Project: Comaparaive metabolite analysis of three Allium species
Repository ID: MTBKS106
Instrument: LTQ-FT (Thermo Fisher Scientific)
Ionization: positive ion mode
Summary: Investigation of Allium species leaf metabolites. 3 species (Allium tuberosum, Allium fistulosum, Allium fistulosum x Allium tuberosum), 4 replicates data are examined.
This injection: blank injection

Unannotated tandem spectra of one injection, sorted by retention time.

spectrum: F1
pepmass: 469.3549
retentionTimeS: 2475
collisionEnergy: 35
452.9972 ... 1000
454.0134 ... 746
424.9208 ... 584
451.0774 ... 281
426.0405 ... 278
427.9668 ... 274
355.0875 ... 208
368.3265 ... 118
452.2149 ... 100
311.2933 ... 91

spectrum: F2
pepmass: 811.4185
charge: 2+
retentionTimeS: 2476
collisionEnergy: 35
736.5772 ... 1000
680.0852 ... 499
737.4981 ... 217
1164.5422 ... 187
722.6723 ... 170
666.0736 ... 163
788.5405 ... 121
1165.5890 ... 119
787.8692 ... 112
1065.5052 ... 86

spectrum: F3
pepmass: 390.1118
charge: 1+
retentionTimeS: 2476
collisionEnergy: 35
308.0068 ... 1000
372.3260 ... 772
371.2907 ... 414
344.1654 ... 357
298.0704 ... 300
346.2258 ... 292
375.0387 ... 258
375.9828 ... 239
362.1514 ... 210
322.0627 ... 203

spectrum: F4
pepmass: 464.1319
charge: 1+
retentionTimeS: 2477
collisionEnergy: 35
195.1637 ... 1000
209.0988 ... 816
194.0534 ... 326
446.3105 ... 274
211.0781 ... 273
193.0724 ... 260
210.0703 ... 260
445.5119 ... 257
208.0607 ... 251
196.0744 ... 116

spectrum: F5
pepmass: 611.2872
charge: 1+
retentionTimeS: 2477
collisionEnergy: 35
449.2359 ... 1000
398.2984 ... 965
397.2571 ... 439
448.1776 ... 408
578.2170 ... 284
450.2295 ... 241
399.2437 ... 177
195.1496 ... 131
366.1793 ... 122
579.2508 ... 109

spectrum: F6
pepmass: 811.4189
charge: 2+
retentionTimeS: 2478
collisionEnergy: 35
736.6158 ... 1000
680.1624 ... 429
737.5720 ... 158
1164.6062 ... 148
722.6816 ... 135
787.8729 ... 120
666.0524 ... 111
1165.6046 ... 102
788.5552 ... 96
1221.5587 ... 82

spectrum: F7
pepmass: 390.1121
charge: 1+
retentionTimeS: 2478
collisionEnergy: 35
372.2203 ... 1000
307.8776 ... 604
375.9925 ... 469
288.0432 ... 262
369.3138 ... 202
334.0155 ... 202
371.2331 ... 199
164.1303 ... 195
322.0788 ... 167
367.0349 ... 138

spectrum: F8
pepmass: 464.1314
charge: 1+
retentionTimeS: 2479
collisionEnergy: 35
195.0807 ... 1000
209.1049 ... 994
194.1288 ... 432
193.0565 ... 375
446.3827 ... 372
208.1598 ... 359
207.0545 ... 243
445.3506 ... 173
227.0791 ... 131
210.9959 ... 129

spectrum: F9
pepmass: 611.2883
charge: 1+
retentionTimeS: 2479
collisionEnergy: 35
449.2441 ... 1000
398.2765 ... 962
397.3307 ... 506
448.2170 ... 401
578.2427 ... 339
450.3250 ... 232
399.2528 ... 186
195.0862 ... 132
366.2298 ... 109
369.2996 ... 103

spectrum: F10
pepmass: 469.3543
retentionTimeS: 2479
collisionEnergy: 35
452.8786 ... 1000
453.9692 ... 677
424.9889 ... 426
451.1682 ... 320
425.9471 ... 254
428.0401 ... 210
355.0825 ... 118
423.1651 ... 83
368.2568 ... 57
437.0077 ... 56

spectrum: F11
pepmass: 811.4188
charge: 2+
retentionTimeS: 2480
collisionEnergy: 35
736.5909 ... 1000
680.0803 ... 481
737.5134 ... 219
1164.5427 ... 183
787.9458 ... 109
723.1968 ... 107
788.5821 ... 98
1165.5791 ... 97
681.0638 ... 89
793.2857 ... 86

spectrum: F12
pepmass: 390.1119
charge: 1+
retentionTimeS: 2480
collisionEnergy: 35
308.1502 ... 1000
372.3557 ... 821
321.9078 ... 408
376.1024 ... 381
343.2903 ... 253
354.1291 ... 253
353.1247 ... 171
298.1417 ... 163
164.0589 ... 159
374.3341 ... 130

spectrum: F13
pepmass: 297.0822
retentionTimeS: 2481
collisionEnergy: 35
281.0381 ... 1000

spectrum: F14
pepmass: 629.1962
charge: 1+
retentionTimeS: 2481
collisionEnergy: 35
370.8399 ... 1000
371.9763 ... 896
610.4006 ... 605
356.0673 ... 601
355.0837 ... 583
593.8597 ... 541
223.1129 ... 456
549.4637 ... 446
611.2421 ... 432
445.9089 ... 380

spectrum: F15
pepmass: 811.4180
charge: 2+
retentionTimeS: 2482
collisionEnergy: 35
737.0155 ... 1000
736.3528 ... 919
680.0921 ... 724
788.0895 ... 306
1164.5474 ... 260
666.1181 ... 201
722.6053 ... 192
1165.5669 ... 169
681.0085 ... 146
1221.6003 ... 114

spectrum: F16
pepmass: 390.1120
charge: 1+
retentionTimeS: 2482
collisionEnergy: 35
308.0419 ... 1000
372.3226 ... 698
382.1415 ... 328
349.2668 ... 254
381.2262 ... 252
354.1532 ... 246
374.8012 ... 223
165.1046 ... 217
343.3362 ... 171
322.1077 ... 164

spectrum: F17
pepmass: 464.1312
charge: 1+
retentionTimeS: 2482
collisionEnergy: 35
209.0687 ... 1000
195.0920 ... 938
193.1495 ... 415
194.1641 ... 408
445.4102 ... 354
208.0487 ... 299
446.2971 ... 255
210.0602 ... 250
211.0677 ... 163
422.9391 ... 155

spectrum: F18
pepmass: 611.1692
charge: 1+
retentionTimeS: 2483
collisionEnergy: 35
449.1747 ... 1000
398.2432 ... 883
397.2071 ... 413
448.1644 ... 369
578.2154 ... 250
399.2725 ... 144
450.2661 ... 131
366.3033 ... 123
195.1170 ... 108
437.1722 ... 106

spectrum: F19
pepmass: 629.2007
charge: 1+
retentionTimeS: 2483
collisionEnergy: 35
371.8693 ... 1000
370.8532 ... 954
356.1175 ... 651
593.4480 ... 520
446.0452 ... 433
355.1039 ... 428
223.0715 ... 352
610.2534 ... 328
549.2510 ... 301
207.1124 ... 288

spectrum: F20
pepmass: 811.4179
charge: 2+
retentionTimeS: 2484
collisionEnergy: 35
736.5876 ... 1000
680.1104 ... 475
737.5211 ... 224
1164.5643 ... 170
788.5522 ... 156
722.5859 ... 135
681.0506 ... 125
1065.5134 ... 101
1165.5403 ... 100
787.8207 ... 88

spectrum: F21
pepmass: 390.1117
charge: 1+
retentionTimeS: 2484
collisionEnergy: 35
308.0167 ... 1000
372.3267 ... 692
371.3592 ... 268
374.2942 ... 233
362.1482 ... 198
322.2216 ... 149
375.0943 ... 143
334.0684 ... 142
347.0417 ... 131
346.1396 ... 130

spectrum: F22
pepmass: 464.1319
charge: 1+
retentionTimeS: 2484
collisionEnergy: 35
195.0492 ... 1000
209.1215 ... 826
194.0681 ... 304
208.1280 ... 295
445.4491 ... 285
193.0902 ... 190
446.3859 ... 178
211.0021 ... 157
196.0580 ... 151
448.7424 ... 128

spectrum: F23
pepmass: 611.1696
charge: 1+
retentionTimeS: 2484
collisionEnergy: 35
449.2096 ... 1000
398.2653 ... 903
397.2441 ... 411
448.1749 ... 398
578.2261 ... 354
450.2990 ... 163
195.1059 ... 137
399.2769 ... 135
437.1498 ... 114
579.3462 ... 94

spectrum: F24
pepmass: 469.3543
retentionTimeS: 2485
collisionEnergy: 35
453.0099 ... 1000
424.9211 ... 503
453.9626 ... 495
451.2376 ... 411
425.9599 ... 318
355.1616 ... 225
427.9861 ... 179
423.2118 ... 78
368.4186 ... 63
427.3100 ... 58

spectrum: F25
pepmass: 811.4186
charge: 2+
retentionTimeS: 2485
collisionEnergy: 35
736.5797 ... 1000
680.0568 ... 540
737.4669 ... 214
1164.6018 ... 195
788.0620 ... 162
1165.6311 ... 112
666.0224 ... 110
681.0002 ... 90
801.8579 ... 87
723.1035 ... 82

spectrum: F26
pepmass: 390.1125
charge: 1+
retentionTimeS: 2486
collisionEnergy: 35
298.0182 ... 1000
308.0377 ... 669
296.8296 ... 515
371.7895 ... 460
321.8503 ... 268
282.1286 ... 204
375.9427 ... 154
353.9732 ... 153
375.0284 ... 143
150.1315 ... 139

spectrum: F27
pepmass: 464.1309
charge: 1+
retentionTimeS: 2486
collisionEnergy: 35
195.0300 ... 1000
209.1419 ... 564
193.0254 ... 420
446.2890 ... 362
194.0815 ... 345
445.3005 ... 288
210.1818 ... 160
211.0738 ... 156
418.3250 ... 128
448.8221 ... 108

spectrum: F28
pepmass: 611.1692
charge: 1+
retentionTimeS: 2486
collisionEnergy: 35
398.2294 ... 1000
449.2289 ... 930
397.2343 ... 455
448.2233 ... 336
578.3001 ... 312
450.2781 ... 167
399.2505 ... 134
195.0954 ... 131
437.3138 ... 111
369.1374 ... 101

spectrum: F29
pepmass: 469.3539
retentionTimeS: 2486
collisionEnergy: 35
452.8657 ... 1000
453.8776 ... 505
424.9812 ... 402
427.9513 ... 363
451.1010 ... 248
425.9444 ... 211
355.1860 ... 139
353.1796 ... 62
368.4142 ... 56
382.0662 ... 54

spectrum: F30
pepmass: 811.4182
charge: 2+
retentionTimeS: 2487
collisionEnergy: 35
736.6053 ... 1000
679.8239 ... 291
680.5623 ... 269
788.1146 ... 183
1164.5818 ... 160
737.5576 ... 149
666.0933 ... 147
722.6973 ... 132
1165.5627 ... 93
793.2196 ... 79

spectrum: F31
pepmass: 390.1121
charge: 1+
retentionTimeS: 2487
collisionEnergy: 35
307.9313 ... 1000
372.2201 ... 944
371.2802 ... 630
344.3478 ... 509
164.0074 ... 426
375.0144 ... 367
137.1490 ... 339
321.9628 ... 250
353.8242 ... 227
348.1136 ... 226

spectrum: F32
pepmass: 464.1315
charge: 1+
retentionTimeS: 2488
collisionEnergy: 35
195.1595 ... 1000
209.0978 ... 982
194.2488 ... 572
446.3837 ... 307
192.9960 ... 304
208.1337 ... 288
207.0729 ... 220
445.4820 ... 219
210.0977 ... 198
226.9733 ... 158

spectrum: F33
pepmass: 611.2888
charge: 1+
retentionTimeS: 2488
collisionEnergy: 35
398.2303 ... 1000
449.2315 ... 992
397.2404 ... 494
448.2384 ... 407
578.2056 ... 356
450.3047 ... 213
399.2844 ... 190
437.2311 ... 161
195.0770 ... 146
366.2578 ... 123

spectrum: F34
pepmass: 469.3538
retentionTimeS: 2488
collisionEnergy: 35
452.9729 ... 1000
454.0529 ... 588
424.9426 ... 430
425.9063 ... 274
451.2272 ... 266
428.2071 ... 166
355.1286 ... 154
433.2574 ... 68
454.9828 ... 67
423.2639 ... 58

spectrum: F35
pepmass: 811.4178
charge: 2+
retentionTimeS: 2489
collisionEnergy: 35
736.5818 ... 1000
680.0826 ... 476
788.0812 ... 199
737.5851 ... 162
1164.5673 ... 161
722.6873 ... 135
1165.5459 ... 99
665.9098 ... 96
793.3216 ... 95
681.0115 ... 85

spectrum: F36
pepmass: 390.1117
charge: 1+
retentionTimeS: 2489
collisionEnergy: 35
308.0304 ... 1000
372.2765 ... 965
371.2550 ... 537
375.0940 ... 235
349.2581 ... 203
164.1787 ... 199
374.0894 ... 190
334.4046 ... 181
346.8427 ... 179
322.2463 ... 176

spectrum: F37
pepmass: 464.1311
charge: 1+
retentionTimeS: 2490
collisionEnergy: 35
195.0574 ... 1000
209.0576 ... 610
194.0467 ... 311
193.0183 ... 225
446.3405 ... 206
211.1547 ... 174
208.1716 ... 167
445.4482 ... 152
210.0369 ... 135
207.0889 ... 129

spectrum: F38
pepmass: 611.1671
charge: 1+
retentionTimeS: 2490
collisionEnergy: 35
449.1805 ... 1000
398.2285 ... 964
448.1276 ... 446
397.2394 ... 438
578.2515 ... 354
399.3230 ... 164
450.2527 ... 153
195.1554 ... 119
366.2604 ... 117
437.1639 ... 106

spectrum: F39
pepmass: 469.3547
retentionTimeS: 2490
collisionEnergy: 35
453.0714 ... 1000
454.0455 ... 407
424.9956 ... 370
426.0719 ... 220
451.0641 ... 189
427.9235 ... 189
452.3964 ... 158
355.1263 ... 138
368.2217 ... 126
459.9910 ... 112

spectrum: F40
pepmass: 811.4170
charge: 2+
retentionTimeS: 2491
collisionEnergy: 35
736.5601 ... 1000
680.1230 ... 521
788.2444 ... 233
737.4896 ... 210
1164.5223 ... 152
666.1014 ... 144
722.6003 ... 135
1165.5057 ... 134
793.5953 ... 93
681.1577 ... 80

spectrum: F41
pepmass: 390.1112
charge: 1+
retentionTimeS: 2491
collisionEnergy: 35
372.2924 ... 1000
308.0592 ... 732
371.2582 ... 368
322.0696 ... 259
298.2463 ... 225
297.3558 ... 221
360.8758 ... 213
349.1485 ... 181
354.0495 ... 174
250.8412 ... 146

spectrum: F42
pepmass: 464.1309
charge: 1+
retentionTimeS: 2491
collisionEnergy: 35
208.9859 ... 1000
195.1117 ... 968
446.1455 ... 321
194.0542 ... 271
193.0082 ... 271
445.2921 ... 238
208.0261 ... 183
422.9861 ... 146
196.0209 ... 136
209.9669 ... 134

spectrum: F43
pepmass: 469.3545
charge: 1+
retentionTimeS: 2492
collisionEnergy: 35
452.9772 ... 1000
424.9758 ... 568
453.9312 ... 414
426.0191 ... 262
428.0543 ... 260
354.9771 ... 210
451.1830 ... 154
382.2496 ... 64
437.1367 ... 62
460.1525 ... 58

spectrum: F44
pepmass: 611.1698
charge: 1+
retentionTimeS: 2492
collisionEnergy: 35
449.2210 ... 1000
398.2793 ... 944
397.3481 ... 508
448.2068 ... 397
578.3016 ... 317
437.2283 ... 148
399.2917 ... 145
450.2343 ... 141
195.0884 ... 131
366.2338 ... 111

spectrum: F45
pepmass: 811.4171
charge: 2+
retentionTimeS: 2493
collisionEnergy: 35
736.5999 ... 1000
680.0836 ... 483
737.4590 ... 199
1164.5129 ... 153
788.6132 ... 134
787.8458 ... 102
793.1461 ... 88
1165.4553 ... 86
665.8243 ... 82
723.1708 ... 77

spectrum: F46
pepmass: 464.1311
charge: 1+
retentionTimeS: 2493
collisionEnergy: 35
209.1285 ... 1000
195.0021 ... 791
446.1922 ... 333
194.0817 ... 301
193.0482 ... 285
208.2469 ... 171
210.1209 ... 147
435.3332 ... 147
192.0374 ... 129
445.2019 ... 127

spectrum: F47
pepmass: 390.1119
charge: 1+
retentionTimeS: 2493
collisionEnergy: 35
308.0957 ... 1000
372.3281 ... 474
371.2602 ... 383
164.0753 ... 377
344.2830 ... 291
375.0440 ... 282
380.8195 ... 246
264.2692 ... 243
347.3680 ... 188
349.3713 ... 184

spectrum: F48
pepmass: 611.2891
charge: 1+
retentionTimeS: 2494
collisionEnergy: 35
398.1970 ... 1000
449.1830 ... 998
397.1786 ... 429
448.1772 ... 399
578.2527 ... 302
450.2101 ... 178
399.2750 ... 160
437.1890 ... 131
195.0967 ... 125
366.1949 ... 114

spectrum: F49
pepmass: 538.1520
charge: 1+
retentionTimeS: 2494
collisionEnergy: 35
521.4241 ... 1000
520.4506 ... 888
492.1640 ... 503
469.7544 ... 459
502.2892 ... 382
519.2034 ... 304
281.2234 ... 288
510.2244 ... 276
395.2208 ... 255
450.1962 ... 246

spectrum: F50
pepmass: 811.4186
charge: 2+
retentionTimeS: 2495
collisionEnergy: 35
736.5812 ... 1000
680.0715 ... 454
737.4954 ... 206
788.1517 ... 151
666.0710 ... 149
1164.5459 ... 147
681.0067 ... 116
1165.5432 ... 106
723.0479 ... 79
722.3478 ... 71

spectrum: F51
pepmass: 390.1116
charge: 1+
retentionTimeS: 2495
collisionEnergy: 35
372.2969 ... 1000
307.9850 ... 879
380.7690 ... 507
164.0815 ... 395
371.3796 ... 297
366.3119 ... 278
297.8265 ... 250
344.3315 ... 225
321.8202 ... 216
374.0597 ... 193

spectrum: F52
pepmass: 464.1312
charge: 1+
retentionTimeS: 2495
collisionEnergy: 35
195.0557 ... 1000
208.9959 ... 721
193.1648 ... 363
194.1490 ... 339
208.1242 ... 306
211.1269 ... 257
446.3577 ... 191
445.3630 ... 168
226.9527 ... 155
196.0169 ... 129

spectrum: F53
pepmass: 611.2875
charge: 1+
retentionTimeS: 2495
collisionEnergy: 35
398.2593 ... 1000
449.2031 ... 922
448.1622 ... 452
397.2201 ... 401
578.1854 ... 324
450.2961 ... 233
399.2471 ... 191
437.1448 ... 123
366.2231 ... 118
195.0820 ... 104

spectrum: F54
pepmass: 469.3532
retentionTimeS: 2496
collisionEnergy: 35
453.0287 ... 1000
453.9333 ... 545
424.9297 ... 499
355.2303 ... 270
451.2715 ... 261
425.8637 ... 246
428.0712 ... 167
368.3784 ... 107
423.1459 ... 104
452.4123 ... 100

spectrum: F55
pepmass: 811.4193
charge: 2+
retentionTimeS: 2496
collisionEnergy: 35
736.6245 ... 1000
680.1042 ... 427
737.5389 ... 164
1164.5649 ... 148
788.0057 ... 147
722.7087 ... 112
681.0485 ... 109
666.0195 ... 105
793.1285 ... 84
1065.5316 ... 70

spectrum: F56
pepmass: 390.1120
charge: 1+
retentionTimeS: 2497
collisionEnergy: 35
372.2599 ... 1000
307.9541 ... 756
371.2681 ... 543
374.8963 ... 366
137.0063 ... 319
382.1739 ... 263
373.1245 ... 244
349.3095 ... 224
375.9173 ... 218
360.2437 ... 193

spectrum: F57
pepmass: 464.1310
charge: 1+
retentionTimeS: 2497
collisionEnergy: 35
209.0472 ... 1000
195.1302 ... 930
193.0287 ... 395
446.4638 ... 386
194.1725 ... 371
210.0350 ... 281
210.9626 ... 225
207.2543 ... 168
196.1678 ... 151
227.0530 ... 144

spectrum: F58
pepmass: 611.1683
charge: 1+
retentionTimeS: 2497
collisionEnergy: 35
449.2353 ... 1000
398.2270 ... 988
397.2192 ... 507
448.2122 ... 437
578.2919 ... 324
450.2535 ... 188
366.2087 ... 155
399.2610 ... 145
369.1805 ... 131
195.1324 ... 117

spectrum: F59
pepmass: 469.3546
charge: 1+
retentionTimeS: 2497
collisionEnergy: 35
452.9237 ... 1000
453.9813 ... 449
424.8565 ... 425
451.2601 ... 280
428.1494 ... 238
425.8784 ... 142
355.1023 ... 105
423.0725 ... 97
437.3032 ... 56
436.5288 ... 48

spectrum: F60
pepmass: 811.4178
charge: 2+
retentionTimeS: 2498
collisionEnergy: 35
736.5755 ... 1000
680.0958 ... 441
788.0923 ... 182
737.4684 ... 154
1164.5256 ... 152
1165.5111 ... 115
666.5302 ... 85
680.9704 ... 82
723.1266 ... 79
1065.5315 ... 75

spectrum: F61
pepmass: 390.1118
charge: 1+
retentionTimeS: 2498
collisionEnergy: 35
372.2069 ... 1000
307.9208 ... 587
165.0879 ... 378
164.2065 ... 239
334.9620 ... 238
373.1403 ... 195
370.8521 ... 186
250.7930 ... 166
382.2997 ... 157
353.7281 ... 145

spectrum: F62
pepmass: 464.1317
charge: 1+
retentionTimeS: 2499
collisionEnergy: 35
195.0113 ... 1000
209.0023 ... 689
193.0541 ... 391
446.1928 ... 311
193.9830 ... 277
208.0924 ... 252
445.3913 ... 247
211.1726 ... 185
207.1962 ... 160
210.1762 ... 142

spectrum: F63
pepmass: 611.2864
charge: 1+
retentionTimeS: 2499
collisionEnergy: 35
449.2039 ... 1000
398.2627 ... 941
397.2325 ... 432
448.1843 ... 421
578.2548 ... 294
450.2808 ... 214
399.3475 ... 158
366.2091 ... 127
195.0830 ... 124
437.1653 ... 117

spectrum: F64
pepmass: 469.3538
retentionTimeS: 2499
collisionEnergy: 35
452.8874 ... 1000
453.9203 ... 665
425.1282 ... 357
428.1007 ... 357
451.2885 ... 356
426.0754 ... 213
355.2330 ... 198
423.0339 ... 136
368.1414 ... 92
424.4624 ... 89

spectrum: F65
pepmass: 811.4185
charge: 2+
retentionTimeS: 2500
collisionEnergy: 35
737.0441 ... 1000
736.3063 ... 973
680.4818 ... 505
679.8328 ... 409
788.2678 ... 316
1164.5463 ... 272
666.0656 ... 225
1165.5626 ... 178
801.7381 ... 175
1065.5151 ... 127

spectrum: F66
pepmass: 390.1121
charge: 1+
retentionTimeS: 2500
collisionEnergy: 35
308.1405 ... 1000
372.3410 ... 799
371.3509 ... 450
322.1790 ... 303
344.0811 ... 270
251.2083 ... 266
165.1947 ... 214
345.1374 ... 180
298.3000 ... 171
304.9833 ... 168

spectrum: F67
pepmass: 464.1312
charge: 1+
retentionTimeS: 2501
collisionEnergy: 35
209.1169 ... 1000
195.1135 ... 952
193.1510 ... 352
208.1222 ... 254
446.3365 ... 250
211.0320 ... 239
445.4222 ... 182
210.0022 ... 175
422.9596 ... 160
454.5531 ... 125

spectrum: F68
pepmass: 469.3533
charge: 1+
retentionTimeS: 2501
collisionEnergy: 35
452.9323 ... 1000
424.8962 ... 491
453.9545 ... 472
428.0241 ... 251
426.0622 ... 247
451.2175 ... 242
355.2182 ... 147
449.2484 ... 104
437.1538 ... 73
215.9944 ... 59

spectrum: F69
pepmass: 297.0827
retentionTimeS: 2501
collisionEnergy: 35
281.0422 ... 1000

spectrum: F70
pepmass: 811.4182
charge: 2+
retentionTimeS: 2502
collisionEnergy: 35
736.5720 ... 1000
680.5573 ... 355
679.8143 ... 321
788.0652 ... 197
737.4619 ... 188
1164.4873 ... 163
666.0986 ... 120
722.6337 ... 113
1165.5813 ... 105
1221.5913 ... 78

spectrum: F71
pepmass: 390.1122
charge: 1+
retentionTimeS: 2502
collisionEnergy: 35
307.9750 ... 1000
372.3597 ... 777
371.4526 ... 694
375.0117 ... 498
347.1703 ... 296
335.0056 ... 264
362.6846 ... 235
376.1175 ... 227
165.2083 ... 211
322.1684 ... 191

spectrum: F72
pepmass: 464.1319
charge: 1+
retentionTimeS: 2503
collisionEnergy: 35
195.0391 ... 1000
209.1226 ... 788
446.2555 ... 407
194.0524 ... 363
445.4100 ... 228
211.0956 ... 191
193.1266 ... 174
422.9460 ... 141
207.0349 ... 130
226.9623 ... 122

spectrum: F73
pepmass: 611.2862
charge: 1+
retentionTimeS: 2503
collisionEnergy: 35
449.2321 ... 1000
398.2758 ... 936
448.1893 ... 453
397.2736 ... 445
578.2448 ... 351
450.2886 ... 172
399.3689 ... 172
195.1218 ... 146
366.2212 ... 116
437.2162 ... 115

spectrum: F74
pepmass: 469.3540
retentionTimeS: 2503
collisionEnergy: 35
452.9024 ... 1000
454.0058 ... 692
425.0984 ... 338
428.1189 ... 240
355.1876 ... 222
451.1917 ... 219
425.9837 ... 127
424.4740 ... 58
461.4529 ... 49
368.2701 ... 48

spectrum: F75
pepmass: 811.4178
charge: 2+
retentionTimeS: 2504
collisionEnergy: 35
736.3934 ... 1000
737.0966 ... 793
680.0707 ... 707
788.0970 ... 294
1164.5386 ... 259
722.6002 ... 182
681.1315 ... 163
1165.5419 ... 143
801.7558 ... 115
1065.5662 ... 114

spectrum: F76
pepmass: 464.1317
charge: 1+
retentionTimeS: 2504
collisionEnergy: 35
195.0856 ... 1000
209.0567 ... 767
208.2047 ... 310
193.9929 ... 301
445.4067 ... 296
193.0218 ... 267
422.9352 ... 209
446.3586 ... 189
211.0047 ... 143
448.4670 ... 128

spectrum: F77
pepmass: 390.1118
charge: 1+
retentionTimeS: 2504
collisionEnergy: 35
308.0032 ... 1000
372.4536 ... 499
165.1927 ... 298
164.0448 ... 253
321.9743 ... 235
364.3208 ... 217
343.7032 ... 206
374.9344 ... 184
371.2961 ... 176
354.0682 ... 143

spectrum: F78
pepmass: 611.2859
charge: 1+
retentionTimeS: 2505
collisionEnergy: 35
449.2247 ... 1000
398.2899 ... 924
448.1946 ... 426
397.2695 ... 401
578.2993 ... 298
450.2673 ... 242
195.1119 ... 216
399.3893 ... 208
437.2087 ... 142
579.2326 ... 116

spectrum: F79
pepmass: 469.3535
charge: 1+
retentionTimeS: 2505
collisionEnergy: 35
453.0289 ... 1000
453.9435 ... 542
424.9349 ... 391
425.9642 ... 319
451.3298 ... 300
428.1055 ... 225
354.9835 ... 187
452.3824 ... 110
454.9728 ... 106
423.1936 ... 68

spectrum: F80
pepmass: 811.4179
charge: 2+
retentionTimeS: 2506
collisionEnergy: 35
736.5720 ... 1000
680.0555 ... 421
737.4734 ... 210
1164.5753 ... 164
788.5919 ... 135
1165.5190 ... 105
680.9843 ... 84
1065.5120 ... 77
722.9576 ... 77
787.8488 ... 75

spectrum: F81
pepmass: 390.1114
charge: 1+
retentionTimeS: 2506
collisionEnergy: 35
307.9619 ... 1000
372.3589 ... 519
371.1936 ... 412
374.9022 ... 393
270.2381 ... 274
344.1249 ... 253
165.2122 ... 222
326.0883 ... 181
349.1201 ... 151
362.3988 ... 148

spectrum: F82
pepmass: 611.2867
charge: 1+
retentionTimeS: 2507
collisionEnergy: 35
449.2565 ... 1000
398.2484 ... 874
397.2639 ... 407
448.2114 ... 357
578.2183 ... 285
450.3236 ... 196
399.2906 ... 158
437.2111 ... 121
195.0723 ... 116
579.2246 ... 102

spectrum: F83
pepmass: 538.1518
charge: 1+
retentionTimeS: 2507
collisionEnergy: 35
520.1529 ... 1000
521.0734 ... 892
519.1860 ... 659
469.7399 ... 472
507.1250 ... 446
501.9370 ... 416
397.0932 ... 274
509.1411 ... 263
481.2267 ... 255
530.5051 ... 251

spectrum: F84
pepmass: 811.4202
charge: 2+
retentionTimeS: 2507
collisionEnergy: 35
736.4012 ... 1000
737.0409 ... 915
680.0795 ... 758
788.0885 ... 260
1164.5039 ... 260
722.6323 ... 219
1165.5154 ... 176
793.6212 ... 133
1221.6343 ... 129
681.0139 ... 126

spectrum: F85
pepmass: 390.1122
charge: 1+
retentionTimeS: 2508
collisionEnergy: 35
372.3155 ... 1000
307.9936 ... 764
344.1452 ... 300
371.1330 ... 280
375.9350 ... 261
346.2101 ... 237
322.1310 ... 197
164.1440 ... 183
329.7579 ... 166
136.9898 ... 147

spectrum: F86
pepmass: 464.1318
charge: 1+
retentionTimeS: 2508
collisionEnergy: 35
195.1246 ... 1000
209.0504 ... 979
194.1045 ... 396
445.4397 ... 360
208.2106 ... 356
193.1226 ... 317
446.3429 ... 312
210.0408 ... 145
196.1104 ... 121
211.1299 ... 102

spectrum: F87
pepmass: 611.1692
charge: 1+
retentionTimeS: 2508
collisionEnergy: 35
398.3007 ... 1000
449.2681 ... 980
448.2518 ... 457
397.2594 ... 408
578.2178 ... 330
450.3764 ... 162
437.1712 ... 129
195.1960 ... 126
399.3411 ... 118
366.2269 ... 115

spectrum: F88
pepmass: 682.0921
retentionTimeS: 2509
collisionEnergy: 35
441.9349 ... 1000
427.0819 ... 372
663.9734 ... 221
516.0341 ... 173
411.1064 ... 32

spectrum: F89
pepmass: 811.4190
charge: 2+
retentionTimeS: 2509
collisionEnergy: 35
736.6339 ... 1000
680.0367 ... 399
737.5561 ... 143
722.6461 ... 132
1164.5070 ... 131
788.5751 ... 123
666.1002 ... 114
1165.5233 ... 110
680.9703 ... 105
787.8073 ... 75

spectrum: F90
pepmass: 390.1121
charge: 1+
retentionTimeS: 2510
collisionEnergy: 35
308.0344 ... 1000
372.4315 ... 742
371.2638 ... 666
381.4077 ... 465
375.0736 ... 204
382.1641 ... 201
333.0142 ... 194
137.0292 ... 184
253.7856 ... 165
354.1939 ... 164

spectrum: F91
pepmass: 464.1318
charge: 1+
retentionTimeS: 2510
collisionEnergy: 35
195.0361 ... 1000
209.0454 ... 911
208.2259 ... 321
193.0202 ... 318
446.2656 ... 304
194.0603 ... 302
445.1849 ... 271
211.0486 ... 160
209.9729 ... 140
422.4481 ... 129

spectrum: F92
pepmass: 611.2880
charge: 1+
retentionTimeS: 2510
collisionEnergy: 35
398.2604 ... 1000
449.2106 ... 968
397.2115 ... 441
448.2162 ... 418
578.2509 ... 357
450.2051 ... 189
399.2628 ... 139
195.0453 ... 133
437.2025 ... 132
366.2552 ... 115

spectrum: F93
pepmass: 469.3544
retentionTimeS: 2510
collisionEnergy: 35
452.9752 ... 1000
453.9940 ... 603
424.8631 ... 469
425.9915 ... 340
355.0103 ... 229
451.2024 ... 224
428.0194 ... 180
422.9535 ... 145
354.1331 ... 101
437.0188 ... 83

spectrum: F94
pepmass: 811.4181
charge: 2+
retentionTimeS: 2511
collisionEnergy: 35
737.0076 ... 1000
736.3065 ... 863
680.4979 ... 484
679.8416 ... 398
1164.5422 ... 296
788.1180 ... 273
666.1127 ... 211
722.7373 ... 200
1165.5607 ... 166
1065.4342 ... 116

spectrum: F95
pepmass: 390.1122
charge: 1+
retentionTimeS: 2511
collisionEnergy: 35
308.0796 ... 1000
372.2584 ... 838
381.3086 ... 428
371.1719 ... 375
374.9275 ... 374
165.0948 ... 306
375.7799 ... 257
351.8614 ... 245
164.1935 ... 240
373.2087 ... 229

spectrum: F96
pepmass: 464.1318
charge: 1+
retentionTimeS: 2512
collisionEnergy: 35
195.1047 ... 1000
209.0596 ... 661
193.0847 ... 302
194.0652 ... 300
207.9403 ... 276
445.4652 ... 189
211.1692 ... 186
446.4635 ... 170
210.1194 ... 160
226.8261 ... 132

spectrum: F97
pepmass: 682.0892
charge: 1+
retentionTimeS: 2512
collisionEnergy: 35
441.8907 ... 1000
427.0062 ... 404
663.9986 ... 222
515.9426 ... 190
410.9559 ... 36

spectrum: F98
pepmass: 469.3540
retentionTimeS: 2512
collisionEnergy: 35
453.0154 ... 1000
425.0156 ... 658
454.0174 ... 544
451.4237 ... 244
425.9474 ... 221
428.1263 ... 207
455.0404 ... 189
355.0582 ... 143
459.9073 ... 84
450.6968 ... 78

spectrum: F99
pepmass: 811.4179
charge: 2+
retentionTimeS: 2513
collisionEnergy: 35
736.5974 ... 1000
680.0688 ... 464
737.5033 ... 210
1164.5630 ... 168
788.1965 ... 152
666.0518 ... 137
680.9985 ... 111
1165.5161 ... 109
722.6003 ... 104
1065.4626 ... 77

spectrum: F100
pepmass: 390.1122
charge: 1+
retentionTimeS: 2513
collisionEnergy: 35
307.9891 ... 1000
372.4008 ... 447
374.9811 ... 271
164.1828 ... 247
362.9817 ... 183
381.3149 ... 166
376.0571 ... 157
364.1878 ... 143
368.3245 ... 139
353.8484 ... 133
